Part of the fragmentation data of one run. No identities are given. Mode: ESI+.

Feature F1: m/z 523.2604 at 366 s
105.033 (247), 149.058 (901), 162.978 (130), 180.989 (499), 216.987 (266), 234.998 (495), 244.982 (284), 251.066 (191), 262.993 (999), 305.095 (165)

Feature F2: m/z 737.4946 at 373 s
421.253 (7), 494.231 (7), 554.257 (8), 614.271 (8), 674.295 (19), 675.296 (9), 734.311 (42), 735.315 (17), 735.486 (9), 737.494 (999)

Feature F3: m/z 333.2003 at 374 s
105.033 (552), 149.059 (999), 150.064 (106), 160.991 (77), 215.059 (196), 311.186 (55), 333.199 (105)

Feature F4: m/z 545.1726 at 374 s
147.041 (68), 149.059 (152), 233.078 (90), 337.101 (687), 337.229 (72), 338.103 (86), 423.136 (59), 483.238 (56), 543.322 (117), 545.173 (999)

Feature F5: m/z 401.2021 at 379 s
133.970 (18), 149.058 (21), 271.069 (110), 289.079 (56), 312.193 (18), 329.200 (26), 345.142 (332), 346.144 (69), 357.140 (22), 401.201 (999)

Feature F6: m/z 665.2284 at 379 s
335.124 (27), 337.101 (742), 337.229 (18), 338.105 (154), 339.106 (20), 351.116 (999), 352.121 (215), 353.125 (20), 661.873 (18), 663.421 (18)

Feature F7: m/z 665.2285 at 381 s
335.123 (62), 337.101 (828), 338.105 (145), 339.109 (21), 351.117 (999), 352.121 (221), 353.123 (33), 371.209 (14), 661.875 (15), 663.421 (70)

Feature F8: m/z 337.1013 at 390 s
84.958 (60), 335.162 (49), 335.221 (143), 337.101 (999)

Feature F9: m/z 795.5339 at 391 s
227.122 (7), 407.177 (15), 792.457 (11), 792.948 (6), 793.465 (8), 793.951 (6), 795.535 (999)

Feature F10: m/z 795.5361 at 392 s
365.131 (74), 366.134 (21), 451.166 (39), 451.228 (12), 452.179 (14), 453.295 (10), 792.455 (12), 792.960 (10), 793.480 (17), 795.534 (999)

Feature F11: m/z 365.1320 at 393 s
105.033 (100), 106.036 (19), 160.989 (16), 163.075 (24), 164.077 (7), 179.001 (21), 197.010 (14), 215.020 (5), 365.131 (999)

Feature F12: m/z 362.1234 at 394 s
77.038 (17), 105.033 (999), 106.036 (83), 160.990 (188), 163.074 (513), 164.078 (66), 179.000 (138), 197.010 (101), 198.014 (17), 215.020 (45)

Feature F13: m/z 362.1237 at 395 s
105.033 (999), 106.033 (48), 163.073 (653), 164.076 (85), 165.078 (31), 178.999 (57), 197.011 (49), 277.007 (44), 295.019 (31), 305.133 (47)

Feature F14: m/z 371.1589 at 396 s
91.054 (58), 92.054 (41), 105.032 (91), 121.099 (35), 228.987 (36), 329.206 (44), 371.158 (999)

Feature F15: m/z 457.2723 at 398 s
136.920 (128), 154.930 (73), 172.942 (39), 333.137 (64), 351.147 (60), 369.158 (73), 387.171 (17), 454.184 (154), 455.191 (80), 457.272 (999)

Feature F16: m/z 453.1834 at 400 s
107.084 (40), 136.920 (211), 154.933 (90), 172.941 (49), 333.139 (72), 351.151 (34), 369.156 (124), 430.191 (31), 451.299 (35), 453.182 (999)

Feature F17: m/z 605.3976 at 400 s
133.084 (43), 261.108 (302), 262.108 (48), 365.132 (999), 366.135 (239), 425.336 (880), 426.341 (227), 427.341 (73), 603.401 (848), 605.401 (182)

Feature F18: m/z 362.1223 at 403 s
77.037 (18), 105.032 (999), 106.036 (83), 160.989 (175), 163.073 (651), 164.077 (67), 179.000 (148), 197.010 (106), 215.020 (51), 243.096 (85)

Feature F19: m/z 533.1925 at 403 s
105.032 (864), 160.989 (117), 163.073 (999), 301.105 (227), 362.122 (501), 381.096 (353), 399.106 (350), 503.130 (850), 504.134 (265), 521.140 (151)

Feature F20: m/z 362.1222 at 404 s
77.037 (21), 105.032 (999), 106.035 (80), 160.989 (178), 163.073 (599), 164.077 (65), 178.999 (155), 197.010 (113), 215.020 (65), 243.096 (102)

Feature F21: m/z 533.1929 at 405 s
105.032 (901), 149.058 (175), 163.073 (999), 301.105 (190), 362.122 (408), 381.096 (299), 399.106 (328), 503.131 (697), 504.134 (250), 521.142 (127)

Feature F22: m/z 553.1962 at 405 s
89.058 (10), 163.073 (15), 233.074 (20), 333.090 (352), 334.094 (65), 431.162 (200), 432.165 (47), 551.314 (25), 551.646 (13), 553.196 (999)

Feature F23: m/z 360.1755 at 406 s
105.032 (999), 106.036 (73), 160.989 (153), 163.073 (828), 164.077 (92), 178.999 (147), 197.010 (103), 215.020 (51), 283.025 (24), 319.046 (20)

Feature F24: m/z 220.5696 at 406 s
77.038 (75), 81.032 (45), 105.032 (999), 106.035 (95), 147.982 (78), 160.988 (267), 163.074 (54), 178.999 (215), 197.010 (262), 215.020 (86)

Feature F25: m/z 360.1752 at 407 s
105.032 (999), 106.035 (68), 160.989 (155), 163.073 (795), 164.077 (79), 179.000 (141), 197.010 (105), 215.020 (48), 301.034 (20), 319.045 (22)

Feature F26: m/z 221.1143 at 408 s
77.040 (134), 81.033 (91), 95.047 (93), 105.032 (999), 106.036 (112), 160.989 (444), 165.992 (100), 178.999 (344), 197.008 (289), 215.020 (215)

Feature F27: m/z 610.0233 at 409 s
89.060 (35), 133.086 (38), 177.112 (22), 247.207 (18), 407.203 (18), 451.230 (24), 495.255 (19), 608.016 (85), 608.349 (74), 610.020 (999)

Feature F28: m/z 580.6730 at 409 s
89.060 (36), 121.065 (33), 133.086 (56), 177.112 (36), 451.228 (29), 578.361 (50), 578.664 (131), 578.862 (33), 578.998 (104), 580.669 (999)

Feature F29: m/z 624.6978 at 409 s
365.136 (33), 393.970 (25), 455.984 (28), 475.993 (26), 477.986 (47), 540.004 (115), 558.014 (43), 622.026 (999), 623.029 (200), 624.695 (294)

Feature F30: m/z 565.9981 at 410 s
89.060 (43), 121.065 (41), 133.086 (74), 177.111 (30), 407.202 (32), 451.227 (32), 563.493 (25), 563.988 (145), 564.322 (127), 565.994 (999)

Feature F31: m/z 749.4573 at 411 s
89.061 (19), 121.066 (12), 133.087 (48), 165.093 (9), 177.114 (25), 247.208 (23), 291.235 (18), 746.444 (15), 746.947 (14), 749.454 (999)

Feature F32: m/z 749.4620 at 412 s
89.062 (16), 133.088 (29), 165.094 (7), 177.115 (14), 247.210 (16), 291.237 (14), 746.452 (16), 746.955 (14), 747.464 (7), 749.460 (999)

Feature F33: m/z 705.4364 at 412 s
89.062 (17), 121.067 (12), 133.088 (38), 177.115 (17), 247.211 (20), 291.237 (14), 365.142 (15), 702.423 (17), 702.925 (13), 705.433 (999)

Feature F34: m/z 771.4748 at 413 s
89.062 (21), 133.088 (34), 144.079 (10), 177.116 (13), 247.210 (14), 291.236 (14), 705.435 (11), 768.466 (18), 768.965 (17), 771.473 (999)

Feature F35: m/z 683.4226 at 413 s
89.062 (19), 121.067 (13), 133.088 (38), 165.094 (9), 177.115 (16), 247.210 (19), 291.237 (15), 680.411 (18), 680.915 (14), 683.419 (999)

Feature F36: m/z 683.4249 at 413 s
89.062 (17), 121.068 (11), 133.089 (25), 177.116 (12), 247.211 (14), 291.239 (9), 680.415 (17), 680.917 (14), 681.416 (6), 683.423 (999)

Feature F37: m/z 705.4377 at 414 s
89.062 (12), 121.068 (8), 133.089 (22), 177.116 (10), 247.212 (13), 291.240 (10), 365.144 (15), 702.429 (17), 702.929 (12), 705.436 (999)

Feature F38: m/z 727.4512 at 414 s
89.062 (18), 121.068 (9), 133.089 (30), 177.116 (13), 247.210 (11), 291.240 (13), 661.411 (9), 724.441 (14), 724.943 (13), 727.450 (999)

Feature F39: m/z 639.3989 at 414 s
89.062 (18), 121.068 (14), 133.089 (32), 177.116 (14), 247.212 (15), 291.238 (11), 636.387 (22), 636.888 (16), 637.393 (8), 639.396 (999)

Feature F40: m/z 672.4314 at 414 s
89.062 (433), 133.089 (720), 177.116 (372), 247.212 (359), 291.238 (311), 407.213 (384), 451.240 (415), 495.267 (313), 639.396 (999), 639.898 (666)

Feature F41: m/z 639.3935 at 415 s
89.062 (15), 121.067 (10), 133.088 (22), 177.116 (10), 247.210 (13), 291.237 (7), 636.384 (23), 636.887 (15), 637.385 (8), 639.392 (999)

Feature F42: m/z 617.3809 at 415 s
89.062 (15), 121.067 (13), 133.088 (21), 177.116 (10), 247.210 (12), 540.016 (8), 614.369 (25), 614.872 (17), 615.375 (9), 617.378 (999)

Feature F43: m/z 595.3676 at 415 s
89.061 (17), 121.067 (19), 133.088 (25), 177.115 (9), 247.209 (14), 291.237 (7), 592.358 (26), 592.857 (20), 593.363 (10), 595.365 (999)

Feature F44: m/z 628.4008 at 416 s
89.061 (453), 133.088 (629), 177.115 (369), 247.209 (376), 407.211 (369), 451.238 (423), 495.264 (288), 595.366 (999), 595.867 (650), 603.346 (363)

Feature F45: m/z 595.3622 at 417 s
89.061 (16), 121.066 (16), 133.088 (21), 177.115 (8), 247.209 (11), 291.236 (6), 592.352 (26), 592.854 (16), 593.357 (8), 595.361 (999)

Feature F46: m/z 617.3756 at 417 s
89.061 (15), 133.088 (19), 247.207 (13), 477.993 (16), 540.011 (41), 558.021 (13), 614.365 (28), 614.866 (16), 615.370 (12), 617.374 (999)

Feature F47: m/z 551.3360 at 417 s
89.061 (18), 121.066 (21), 133.087 (17), 177.114 (10), 247.209 (12), 508.280 (6), 548.327 (26), 548.828 (21), 549.326 (11), 551.334 (999)

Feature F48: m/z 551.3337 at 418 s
89.061 (17), 121.066 (19), 133.087 (19), 177.115 (11), 247.207 (12), 451.234 (6), 548.325 (27), 548.829 (22), 549.328 (12), 551.333 (999)

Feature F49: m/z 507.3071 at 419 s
89.060 (15), 121.066 (33), 133.087 (19), 247.209 (12), 397.175 (12), 433.195 (21), 504.297 (33), 504.799 (26), 505.301 (17), 507.306 (999)

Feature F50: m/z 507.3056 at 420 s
89.060 (33), 121.066 (37), 379.163 (40), 397.174 (45), 415.187 (33), 433.195 (70), 435.196 (34), 451.205 (31), 504.299 (35), 507.307 (999)

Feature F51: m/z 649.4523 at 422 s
133.087 (6), 337.106 (10), 351.162 (5), 351.215 (10), 369.174 (8), 646.388 (19), 646.896 (13), 647.395 (13), 649.452 (999)

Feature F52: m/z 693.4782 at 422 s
89.060 (8), 133.088 (19), 337.103 (20), 369.177 (12), 379.152 (34), 690.419 (231), 690.920 (194), 691.423 (109), 691.921 (34), 693.479 (999)

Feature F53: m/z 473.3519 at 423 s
427.326 (8), 473.352 (999)

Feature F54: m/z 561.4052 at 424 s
89.062 (8), 133.088 (11), 177.116 (6), 559.349 (8), 561.406 (999)

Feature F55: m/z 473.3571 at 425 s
89.062 (6), 133.089 (9), 381.327 (10), 427.329 (11), 473.358 (999)

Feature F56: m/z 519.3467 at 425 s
89.062 (12), 133.089 (14), 516.337 (19), 516.840 (13), 517.385 (999), 519.346 (722)

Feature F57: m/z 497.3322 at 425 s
85.104 (13), 89.062 (16), 133.090 (28), 177.117 (11), 415.195 (12), 433.203 (15), 494.327 (28), 494.825 (22), 495.323 (22), 497.332 (999)

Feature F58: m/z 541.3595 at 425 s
89.063 (20), 133.090 (21), 177.117 (9), 538.351 (17), 538.851 (14), 539.359 (13), 539.661 (5), 541.359 (999)

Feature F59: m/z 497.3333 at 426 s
89.063 (24), 133.090 (26), 177.118 (10), 379.173 (7), 415.194 (10), 433.203 (8), 494.323 (25), 494.824 (27), 495.334 (15), 497.333 (999)

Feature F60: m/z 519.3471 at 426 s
89.062 (14), 102.071 (7), 133.089 (20), 177.117 (9), 233.076 (6), 395.147 (8), 516.337 (27), 516.838 (22), 517.386 (559), 519.346 (999)

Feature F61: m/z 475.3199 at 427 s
89.063 (24), 133.090 (25), 472.308 (50), 472.811 (36), 473.358 (935), 475.319 (999)

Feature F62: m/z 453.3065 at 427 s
85.104 (13), 89.062 (33), 133.090 (38), 177.116 (13), 277.106 (14), 385.191 (10), 450.297 (78), 450.800 (53), 451.302 (17), 453.304 (999)

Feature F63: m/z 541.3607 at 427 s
85.104 (5), 89.063 (16), 133.090 (18), 177.117 (8), 538.350 (18), 538.852 (17), 539.357 (9), 541.360 (999)

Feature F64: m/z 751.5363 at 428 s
749.520 (15), 751.536 (999)

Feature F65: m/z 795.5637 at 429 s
793.549 (8), 795.564 (999)

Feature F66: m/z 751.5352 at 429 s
749.518 (8), 751.535 (999)

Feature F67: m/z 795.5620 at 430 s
795.562 (999)

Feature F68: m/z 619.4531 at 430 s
393.981 (7), 413.986 (6), 415.980 (5), 455.998 (7), 476.003 (9), 478.002 (16), 540.018 (42), 558.030 (11), 617.437 (29), 619.453 (999)

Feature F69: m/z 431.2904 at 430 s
87.047 (27), 89.062 (112), 133.089 (130), 177.115 (28), 189.047 (31), 233.075 (46), 428.280 (122), 428.783 (187), 429.330 (294), 431.290 (999)

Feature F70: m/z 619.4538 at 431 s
478.001 (10), 540.018 (25), 558.030 (8), 617.439 (17), 619.454 (999)

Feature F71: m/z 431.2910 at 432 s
85.104 (27), 89.063 (92), 133.089 (69), 233.075 (26), 277.103 (36), 428.280 (148), 428.785 (162), 429.289 (46), 429.329 (547), 431.289 (999)

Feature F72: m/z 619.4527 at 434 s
478.000 (5), 540.018 (14), 619.453 (999)

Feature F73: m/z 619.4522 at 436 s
540.017 (12), 619.453 (999)

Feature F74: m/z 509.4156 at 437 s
85.105 (249), 89.062 (906), 133.089 (999), 134.092 (91), 177.117 (387), 221.141 (93), 289.170 (109), 327.207 (94), 333.198 (77), 475.317 (82)

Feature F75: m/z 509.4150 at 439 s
71.088 (113), 85.104 (250), 87.047 (63), 89.062 (999), 99.119 (63), 133.089 (963), 134.093 (73), 177.115 (354), 221.144 (52), 327.207 (103)

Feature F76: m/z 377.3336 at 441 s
71.087 (184), 85.104 (408), 89.062 (999), 133.088 (719), 151.100 (186), 177.116 (126), 193.070 (79), 195.127 (306), 217.163 (48), 337.205 (69)

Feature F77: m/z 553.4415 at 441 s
85.103 (191), 89.062 (778), 99.120 (68), 117.093 (73), 133.089 (999), 134.092 (63), 177.115 (398), 183.214 (70), 519.344 (134), 551.359 (79)

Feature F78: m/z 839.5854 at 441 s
839.586 (999)

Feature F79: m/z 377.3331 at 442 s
71.088 (156), 85.103 (269), 89.062 (999), 90.065 (74), 99.121 (68), 133.089 (816), 134.091 (84), 151.098 (125), 177.112 (93), 195.126 (297)

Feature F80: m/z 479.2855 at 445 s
89.061 (88), 133.089 (192), 137.002 (466), 191.015 (167), 200.999 (124), 219.009 (999), 220.013 (101), 293.086 (97), 476.319 (138), 477.328 (181)

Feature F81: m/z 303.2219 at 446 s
71.014 (331), 72.019 (21), 89.025 (999), 91.029 (21), 99.010 (49), 109.066 (18), 117.020 (40), 145.089 (145), 178.998 (20), 205.019 (20)

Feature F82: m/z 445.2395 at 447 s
179.071 (162), 259.038 (150), 287.107 (43), 315.102 (181), 333.112 (94), 343.170 (50), 389.176 (208), 390.180 (41), 443.341 (999), 445.239 (466)

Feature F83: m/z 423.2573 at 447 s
134.987 (213), 152.997 (242), 162.982 (357), 163.985 (16), 180.993 (999), 181.996 (47), 182.997 (12), 199.004 (55), 237.056 (45), 311.130 (12)

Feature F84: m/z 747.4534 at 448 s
89.061 (38), 133.088 (68), 177.114 (46), 315.101 (41), 333.113 (18), 389.176 (84), 390.181 (23), 445.240 (999), 446.244 (345), 447.243 (47)

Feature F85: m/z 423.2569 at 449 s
89.062 (20), 133.088 (17), 134.986 (235), 152.997 (270), 162.982 (394), 163.985 (20), 180.992 (999), 181.995 (43), 199.003 (56), 237.056 (32)

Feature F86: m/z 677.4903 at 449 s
675.470 (11), 677.490 (999)

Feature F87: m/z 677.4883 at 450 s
365.143 (6), 619.450 (18), 620.460 (5), 675.473 (15), 677.488 (999)

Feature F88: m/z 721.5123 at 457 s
133.088 (5), 355.286 (12), 407.187 (7), 663.473 (13), 679.428 (6), 719.489 (16), 721.513 (999)

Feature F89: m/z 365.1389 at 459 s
135.119 (91), 158.999 (93), 243.100 (90), 365.140 (999)

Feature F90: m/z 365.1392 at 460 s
174.995 (152), 179.052 (95), 267.161 (97), 279.107 (87), 300.141 (95), 301.147 (212), 365.138 (999)

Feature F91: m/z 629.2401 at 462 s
261.113 (260), 262.117 (30), 287.091 (28), 409.129 (270), 410.135 (69), 507.202 (125), 508.205 (43), 626.349 (32), 626.677 (25), 629.240 (999)

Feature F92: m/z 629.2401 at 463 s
261.112 (388), 262.115 (60), 287.092 (30), 409.128 (272), 410.132 (68), 507.204 (146), 508.206 (32), 626.342 (25), 627.402 (22), 629.239 (999)

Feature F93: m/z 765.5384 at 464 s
89.062 (6), 337.111 (11), 355.287 (15), 762.454 (6), 762.533 (19), 763.511 (16), 765.538 (999)

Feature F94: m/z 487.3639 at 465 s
263.049 (371), 319.113 (693), 320.114 (118), 375.175 (875), 376.178 (247), 377.183 (47), 431.238 (79), 485.296 (27), 485.345 (75), 487.364 (999)

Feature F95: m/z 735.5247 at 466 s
87.043 (9), 291.241 (9), 311.257 (18), 449.259 (11), 677.495 (16), 732.528 (10), 733.457 (34), 733.501 (51), 733.957 (12), 735.528 (999)

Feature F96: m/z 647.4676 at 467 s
337.108 (78), 525.245 (9), 531.266 (10), 531.390 (8), 544.260 (6), 644.349 (6), 644.437 (7), 645.394 (21), 645.462 (36), 647.471 (999)

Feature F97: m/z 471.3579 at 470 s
161.135 (63), 367.304 (76), 383.331 (461), 384.338 (139), 425.347 (318), 426.345 (126), 435.331 (78), 453.339 (999), 454.341 (406), 455.345 (82)

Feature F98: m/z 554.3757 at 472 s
117.092 (6), 133.088 (6), 495.350 (7), 517.333 (9), 518.335 (9), 551.352 (8), 551.638 (7), 551.869 (6), 552.388 (8), 554.375 (999)

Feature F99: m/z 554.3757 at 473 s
89.061 (8), 233.076 (7), 517.329 (31), 518.336 (9), 551.353 (9), 551.390 (13), 552.366 (8), 554.376 (999)

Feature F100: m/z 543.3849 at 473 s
117.092 (959), 175.135 (999), 371.242 (647), 389.250 (878), 447.303 (918), 505.340 (890), 540.365 (445), 541.334 (930), 541.424 (611), 543.381 (914)

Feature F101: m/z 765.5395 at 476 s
383.327 (7), 437.308 (7), 449.307 (44), 450.310 (18), 729.397 (7), 762.530 (12), 763.465 (21), 763.512 (17), 763.755 (9), 765.539 (999)

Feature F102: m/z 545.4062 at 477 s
117.094 (10), 313.198 (8), 331.210 (7), 337.106 (16), 389.253 (8), 390.253 (9), 447.299 (15), 543.296 (7), 543.382 (19), 545.407 (999)

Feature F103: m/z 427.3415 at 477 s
109.101 (21), 121.100 (16), 133.103 (27), 149.135 (16), 157.102 (18), 243.178 (18), 273.224 (42), 381.317 (184), 382.321 (72), 427.340 (999)

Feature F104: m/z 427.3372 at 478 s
119.089 (21), 137.134 (27), 177.131 (22), 273.223 (71), 311.235 (27), 381.318 (313), 382.323 (55), 425.319 (25), 425.358 (41), 427.340 (999)

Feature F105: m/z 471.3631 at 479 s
251.049 (244), 307.111 (271), 363.174 (305), 369.318 (340), 370.318 (64), 411.330 (431), 412.332 (183), 453.341 (60), 469.347 (62), 471.366 (999)

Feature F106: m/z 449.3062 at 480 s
89.061 (26), 109.101 (23), 152.995 (36), 162.982 (35), 180.992 (117), 321.246 (24), 362.264 (40), 446.372 (37), 447.288 (27), 449.306 (999)

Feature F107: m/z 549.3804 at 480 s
243.123 (9), 399.304 (8), 421.220 (11), 546.408 (71), 546.862 (8), 547.367 (93), 547.417 (36), 549.379 (999)

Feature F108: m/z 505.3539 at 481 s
101.061 (17), 337.168 (15), 377.194 (14), 467.357 (11), 469.328 (11), 502.384 (113), 503.335 (58), 503.388 (47), 503.845 (19), 505.353 (999)

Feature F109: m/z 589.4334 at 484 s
337.115 (39), 395.209 (43), 411.362 (89), 519.247 (38), 586.255 (58), 586.402 (41), 586.447 (43), 587.296 (35), 587.396 (95), 589.431 (999)

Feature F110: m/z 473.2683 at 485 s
185.009 (100), 207.101 (95), 251.048 (186), 259.035 (134), 307.111 (130), 363.178 (106), 417.205 (147), 470.324 (101), 471.333 (999), 473.267 (300)

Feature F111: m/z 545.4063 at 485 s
115.077 (47), 337.108 (51), 479.357 (41), 503.325 (32), 505.338 (28), 509.333 (29), 542.361 (28), 543.389 (72), 545.405 (999)

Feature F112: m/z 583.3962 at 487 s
177.132 (5), 365.139 (6), 581.294 (8), 581.392 (9), 583.395 (999)

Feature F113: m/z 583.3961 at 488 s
581.403 (10), 583.396 (999)

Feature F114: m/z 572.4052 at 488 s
117.093 (884), 175.134 (370), 255.159 (303), 337.109 (224), 389.252 (747), 447.298 (505), 505.334 (496), 563.382 (302), 569.408 (999), 570.405 (678)

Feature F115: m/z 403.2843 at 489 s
95.086 (38), 135.120 (56), 171.139 (517), 172.145 (72), 403.284 (999)

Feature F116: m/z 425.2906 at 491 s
109.102 (15), 123.115 (15), 143.085 (15), 149.134 (17), 157.103 (16), 170.108 (16), 175.150 (15), 255.086 (17), 269.228 (15), 425.290 (999)

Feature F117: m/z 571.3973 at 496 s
115.076 (356), 311.191 (64), 329.195 (64), 369.229 (140), 383.202 (72), 387.236 (86), 445.290 (67), 503.310 (85), 568.383 (77), 569.404 (999)

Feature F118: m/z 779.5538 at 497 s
275.194 (13), 325.206 (13), 337.107 (45), 430.345 (18), 719.487 (15), 775.538 (15), 775.985 (22), 776.542 (29), 777.552 (33), 779.553 (999)

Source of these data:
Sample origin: Homo sapiens
Acquired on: maXis
Sample: method: C18 RP-UHPLC, positive, Bruker maXis Impact; clinical group: pregnant; treatment: before probiotic supplement; material: rectal swab
Title: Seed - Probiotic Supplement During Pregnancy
